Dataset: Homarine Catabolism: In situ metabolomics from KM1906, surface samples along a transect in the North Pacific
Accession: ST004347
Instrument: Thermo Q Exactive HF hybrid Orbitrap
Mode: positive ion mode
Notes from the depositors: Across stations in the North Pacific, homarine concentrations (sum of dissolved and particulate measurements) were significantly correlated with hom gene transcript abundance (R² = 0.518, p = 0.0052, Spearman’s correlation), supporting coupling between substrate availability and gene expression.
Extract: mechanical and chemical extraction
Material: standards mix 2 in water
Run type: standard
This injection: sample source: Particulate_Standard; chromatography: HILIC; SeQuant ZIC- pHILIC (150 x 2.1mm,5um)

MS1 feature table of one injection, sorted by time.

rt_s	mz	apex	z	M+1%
869	227.260	4.7e4	-	-
869	131.118	3.1e4	-	-
869	87.092	2.8e4	-	-
871	360.181	3.3e4	-	-
871	394.007	3.1e4	-	-
872	216.095	7.8e4	-	-
872	392.288	4.4e4	-	-
872	89.060	4.2e4	-	-
872	146.118	3.7e4	-	-
872	95.019	3.6e4	-	-
872	230.140	3.5e4	-	-
872	272.143	3.3e4	-	-
872	239.964	3.1e4	-	-
872	192.062	3.0e4	-	-
873	137.984	7.6e4	-	-
873	254.999	4.6e4	-	-
873	454.961	4.0e4	-	-
873	212.986	3.5e4	-	-
873	180.073	3.2e4	-	-
873	151.097	2.9e4	-	-
875	99.532	5.0e4	-	-
877	227.261	5.1e4	-	-
877	213.077	3.9e4	-	-
877	101.028	3.9e4	-	-
877	130.086	3.2e4	-	-
877	354.099	3.1e4	-	-
877	229.199	3.0e4	-	-
878	60.058	1.5e5	-	-
878	106.038	3.3e4	-	-
879	640.046	4.2e4	-	-
879	240.142	3.0e4	-	-
880	343.296	4.1e4	-	-
880	142.123	2.9e4	-	-
881	115.558	2.8e4	-	-
883	110.060	4.0e4	-	-
884	165.064	1.1e5	-	-
884	212.938	2.9e4	-	-
884	195.025	5.2e4	-	-
884	142.048	4.0e4	-	-
884	116.071	3.1e4	-	-
884	88.051	2.8e4	-	-
885	101.028	4.4e4	-	-
886	416.979	3.8e4	-	-
886	350.017	3.8e4	-	-
887	144.138	3.7e4	-	-
887	268.250	3.5e4	-	-
887	130.086	3.1e4	-	-
887	529.973	2.9e4	-	-
888	218.003	3.2e4	-	-
888	503.912	3.1e4	-	-
890	60.058	1.5e5	-	-
890	227.024	3.0e4	-	-
892	260.009	4.2e4	-	-
892	370.991	4.0e4	-	-
892	239.964	2.8e4	-	-
893	243.017	3.2e4	-	-
893	167.061	2.9e4	-	-
893	437.997	9.0e4	-	-
893	543.942	3.9e4	-	-
893	180.073	3.3e4	-	-
893	195.122	3.3e4	-	-
894	290.269	3.1e4	-	-
895	241.155	5.4e4	-	-
895	101.028	3.9e4	-	-
895	230.140	3.6e4	-	-
895	191.957	3.5e4	-	-
895	73.065	3.4e4	-	-
895	80.980	3.4e4	-	-
895	116.953	3.3e4	-	-
896	183.078	4.0e4	-	-
896	267.977	3.0e4	-	-
898	122.097	3.4e4	-	-
902	499.952	4.6e4	-	-
902	228.019	3.2e4	-	-
902	183.036	3.1e4	-	-
902	191.164	3.0e4	-	-
903	154.948	3.9e4	-	-
903	329.964	3.8e4	-	-
903	155.107	2.8e4	-	-
903	340.083	4.3e4	-	-
903	102.536	3.3e4	-	-
903	96.056	3.2e4	-	-
903	145.028	2.8e4	-	-
903	315.999	2.8e4	-	-
905	262.050	3.2e4	-	-
906	73.532	1.4e5	-	-
906	256.264	8.0e4	-	-
907	198.185	3.3e4	-	-
907	234.134	3.0e4	-	-
907	218.003	2.8e4	-	-
907	173.081	2.7e4	-	-
908	111.039	1.8e5	-	-
908	242.996	3.1e4	-	-
908	647.884	3.0e4	-	-
909	95.546	5.0e4	-	-
909	438.998	4.0e4	-	-
909	105.070	3.2e4	-	-
909	98.978	3.2e4	-	-
909	159.065	3.1e4	-	-
909	272.143	3.0e4	-	-
910	343.154	4.1e4	-	-
911	114.956	1.2e5	-	-
911	77.039	5.0e4	-	-
911	142.123	2.8e4	-	-
912	60.058	1.3e5	-	-
912	139.112	3.6e4	-	-
912	394.007	3.3e4	-	-
913	145.934	3.3e4	-	-
913	648.886	3.0e4	-	-
913	91.030	5.1e4	-	-
913	107.086	3.2e4	-	-
914	230.140	3.7e4	-	-
914	89.060	3.4e4	-	-
914	106.038	3.1e4	-	-
914	175.990	2.7e4	-	-
915	502.915	2.9e4	-	-
916	93.041	3.8e4	-	-
916	454.961	3.8e4	-	-
916	171.138	3.4e4	-	-
916	153.033	2.9e4	-	-
917	543.942	3.7e4	-	-
917	137.056	3.5e4	-	-
918	191.957	3.4e4	-	-
918	396.037	2.9e4	-	-
919	217.006	3.8e4	-	-
919	192.954	3.2e4	-	-
920	290.269	3.2e4	-	-
920	315.999	3.2e4	-	-
921	110.072	3.2e4	-	-
922	77.039	4.0e4	-	-
922	164.136	3.2e4	-	-
922	353.936	2.9e4	-	-
922	139.123	4.2e4	-	-
922	212.986	3.6e4	-	-
922	74.033	2.9e4	-	-
922	104.050	2.8e4	-	-
923	135.102	3.2e4	-	-
923	212.938	2.8e4	-	-
924	416.979	4.0e4	-	-
924	142.123	3.4e4	-	-
924	212.165	2.8e4	-	-
925	190.050	4.6e4	-	-
926	544.939	3.8e4	-	-
926	191.957	3.5e4	-	-
927	87.092	3.0e4	-	-
927	304.992	2.8e4	-	-
928	215.019	3.9e4	-	-
928	123.396	2.9e4	-	-
929	124.004	8.4e4	-	-
929	397.972	4.3e4	-	-
930	83.039	3.3e4	-	-
930	327.001	3.1e4	-	-
931	142.048	3.6e4	-	-
931	456.959	2.9e4	-	-
931	67.042	2.8e4	-	-
932	227.252	4.5e4	-	-
932	135.102	3.6e4	-	-
932	112.076	2.8e4	-	-
933	198.009	1.1e5	-	-
933	95.061	1.0e5	-	-
933	70.066	1.0e5	-	-
933	85.051	7.9e4	-	-
933	69.045	6.2e4	-	-
933	111.056	5.0e4	-	-
933	96.056	4.8e4	-	-
933	382.130	4.0e4	-	-
933	180.073	3.7e4	-	-
933	254.999	3.3e4	-	-
933	111.067	2.9e4	-	-
933	502.915	2.9e4	-	-
934	80.050	8.7e4	-	-
934	159.022	5.1e4	-	-
934	137.057	4.4e4	-	-
934	110.072	4.0e4	-	-
934	167.107	3.4e4	-	-
934	115.087	2.9e4	-	-
934	314.147	2.8e4	-	-
935	72.081	1.4e5	-	-
935	61.049	6.6e4	-	-
935	70.041	3.5e4	-	-
935	279.002	3.2e4	-	-
935	234.134	3.0e4	-	-
935	102.128	2.9e4	-	-
935	84.013	2.8e4	-	-
935	128.107	2.8e4	-	-
935	239.964	2.7e4	-	-
936	74.531	3.7e4	-	-
937	154.948	4.5e4	-	-
937	86.097	4.1e4	-	-
937	272.143	3.7e4	-	-
937	88.051	3.6e4	-	-
937	454.961	3.5e4	-	-
937	262.050	3.5e4	-	-
937	102.536	3.2e4	-	-
937	153.033	2.8e4	-	-
938	227.253	5.6e4	-	-
938	241.155	3.5e4	-	-
938	144.031	2.8e4	-	-
939	216.095	6.9e4	-	-
939	503.912	3.9e4	-	-
939	424.264	3.3e4	-	-
940	96.045	6.9e4	-	-
940	96.056	4.7e4	-	-
940	91.030	4.3e4	-	-
941	171.138	3.7e4	-	-
941	230.065	3.2e4	-	-
941	142.996	3.0e4	-	-
942	99.532	6.6e4	-	-
942	140.067	4.4e4	-	-
942	197.995	3.4e4	-	-
942	143.040	2.9e4	-	-
942	192.062	2.8e4	-	-
943	120.056	4.8e4	-	-
943	218.003	4.1e4	-	-
943	157.134	3.0e4	-	-
943	98.978	2.8e4	-	-
943	122.072	2.8e4	-	-
944	227.251	4.9e4	-	-
944	228.232	4.8e4	-	-
944	290.269	3.9e4	-	-
944	116.071	3.7e4	-	-
945	267.977	4.4e4	-	-
945	415.982	4.2e4	-	-
946	159.065	3.6e4	-	-
946	123.396	3.1e4	-	-
948	340.083	3.7e4	-	-
949	77.039	5.8e4	-	-
949	142.048	5.1e4	-	-
949	228.019	3.3e4	-	-
949	151.097	2.8e4	-	-
950	142.123	3.5e4	-	-
950	141.014	3.2e4	-	-
950	360.180	2.8e4	-	-
951	563.978	4.8e4	-	-
951	278.995	3.9e4	-	-
951	192.954	3.5e4	-	-
951	104.050	3.5e4	-	-
951	145.934	3.4e4	-	-
951	83.039	2.9e4	-	-
951	60.058	1.5e5	-	-
951	84.064	3.2e4	-	-
952	83.038	7.5e4	-	-
952	545.967	4.0e4	-	-
952	169.122	3.5e4	-	-
952	215.019	3.0e4	-	-
953	216.095	6.6e4	-	-
953	500.950	4.8e4	-	-
953	191.957	3.6e4	-	-
953	173.081	3.5e4	-	-
953	139.112	2.8e4	-	-
954	542.941	5.1e4	-	-
954	316.000	3.4e4	-	-
955	167.061	3.1e4	-	-
956	230.140	3.7e4	-	-
956	131.118	3.3e4	-	-
956	115.557	3.1e4	-	-
956	211.097	3.0e4	-	-
957	144.138	8.3e4	-	-
957	91.030	4.9e4	-	-
957	544.939	3.1e4	-	-
957	327.001	2.9e4	-	-
958	95.050	1.8e5	1	12
958	647.885	3.4e4	-	-
958	214.971	2.9e4	-	-
959	132.102	3.9e4	-	-
959	74.531	3.5e4	-	-
959	98.985	3.5e4	-	-
960	73.532	1.4e5	-	-
960	142.002	1.2e5	-	-
960	415.982	5.7e4	-	-
960	254.999	3.7e4	-	-
960	126.066	3.2e4	-	-
960	394.007	3.0e4	-	-
960	267.977	2.8e4	-	-
960	84.081	1.9e5	-	-
960	145.934	4.3e4	-	-
961	233.150	6.2e4	-	-
961	270.166	4.6e4	-	-
961	424.263	4.2e4	-	-
961	215.019	4.0e4	-	-
961	523.896	3.2e4	-	-
962	157.134	3.3e4	-	-
963	103.051	1.6e5	-	-
963	370.991	4.3e4	-	-
963	382.130	3.9e4	-	-
964	142.996	3.3e4	-	-
964	137.056	2.9e4	-	-
964	122.687	2.8e4	-	-
965	95.050	1.9e5	-	-
965	416.978	3.8e4	-	-
965	159.065	3.4e4	-	-
966	60.058	1.5e5	-	-
966	190.157	1.1e5	-	-
966	191.164	6.9e4	-	-
966	343.296	4.4e4	-	-
966	104.050	3.2e4	-	-
966	192.954	3.2e4	-	-
967	271.274	4.5e4	-	-
967	83.039	4.2e4	-	-
967	199.053	3.5e4	-	-
968	167.068	1.4e5	-	-
969	503.912	4.5e4	-	-
969	228.020	3.8e4	-	-
969	217.007	3.2e4	-	-
969	179.054	3.1e4	-	-
969	197.995	2.8e4	-	-
970	394.007	4.1e4	-	-
970	315.999	3.4e4	-	-
970	106.038	3.3e4	-	-
970	142.123	3.3e4	-	-
970	154.948	4.3e4	-	-
970	243.017	3.4e4	-	-
970	175.990	2.9e4	-	-
971	105.034	4.0e4	-	-
971	99.067	3.3e4	-	-
971	123.396	3.0e4	-	-
972	183.033	4.2e4	-	-
972	499.952	4.1e4	-	-
973	278.995	3.9e4	-	-
973	304.993	3.1e4	-	-
973	234.185	3.1e4	-	-
974	166.071	1.5e5	-	-
974	135.102	4.5e4	-	-
974	99.041	4.0e4	-	-
974	340.083	3.4e4	-	-
974	123.113	3.3e4	-	-
974	105.074	2.8e4	-	-
975	143.011	8.1e4	-	-
975	179.054	3.7e4	-	-
976	272.970	3.7e4	-	-
976	228.019	2.8e4	-	-
977	261.006	4.2e4	-	-
978	60.058	1.5e5	-	-
978	73.532	1.2e5	-	-
979	99.988	2.8e4	-	-
979	218.003	3.7e4	-	-
979	191.957	3.2e4	-	-
979	197.995	3.1e4	-	-
979	183.994	2.9e4	-	-
980	77.039	5.9e4	-	-
980	438.998	4.2e4	-	-
980	212.938	3.7e4	-	-
980	141.113	3.4e4	-	-
980	208.127	3.3e4	-	-
981	543.942	3.4e4	-	-
981	141.014	2.8e4	-	-
982	260.009	4.0e4	-	-
982	107.086	3.5e4	-	-
982	456.959	3.3e4	-	-
982	316.000	3.1e4	-	-
983	360.075	6.7e4	-	-
983	95.546	6.4e4	-	-
983	101.028	5.9e4	-	-
983	394.007	3.0e4	-	-
984	91.030	4.8e4	-	-
984	397.972	3.3e4	-	-
985	216.096	6.1e4	-	-
985	439.995	4.0e4	-	-
985	502.916	3.7e4	-	-
986	122.547	8.4e4	-	-
986	73.077	4.0e4	-	-
986	219.990	3.2e4	-	-
986	67.042	3.2e4	-	-
986	241.004	2.9e4	-	-
987	143.040	3.2e4	-	-
988	183.078	3.3e4	-	-
989	382.130	3.7e4	-	-
989	304.993	3.0e4	-	-
989	241.155	3.5e4	-	-
989	191.957	3.0e4	-	-
990	140.997	1.0e5	-	-
990	227.250	4.4e4	-	-
990	139.123	4.3e4	-	-
991	227.246	5.2e4	-	-
991	397.972	3.4e4	-	-
992	649.883	3.3e4	-	-
992	81.521	3.1e4	-	-
992	97.001	2.9e4	-	-
994	105.074	2.9e4	-	-
994	353.982	2.8e4	-	-
995	217.006	3.9e4	-	-
995	499.952	3.6e4	-	-
996	243.017	3.1e4	-	-
997	76.076	1.5e5	-	-
997	190.050	3.9e4	-	-
998	267.977	4.4e4	-	-
998	183.079	4.0e4	-	-
998	315.999	3.8e4	-	-
1000	72.081	1.8e5	-	-
1000	180.073	3.8e4	-	-
1000	122.687	3.0e4	-	-
1001	95.061	9.9e4	-	-
1001	207.073	7.1e4	-	-
1001	120.056	5.6e4	-	-
1001	96.056	5.3e4	-	-
1001	159.022	4.9e4	-	-
1001	201.001	3.9e4	-	-
1002	85.051	6.0e4	-	-
1002	84.056	3.1e4	-	-
1002	126.066	3.1e4	-	-
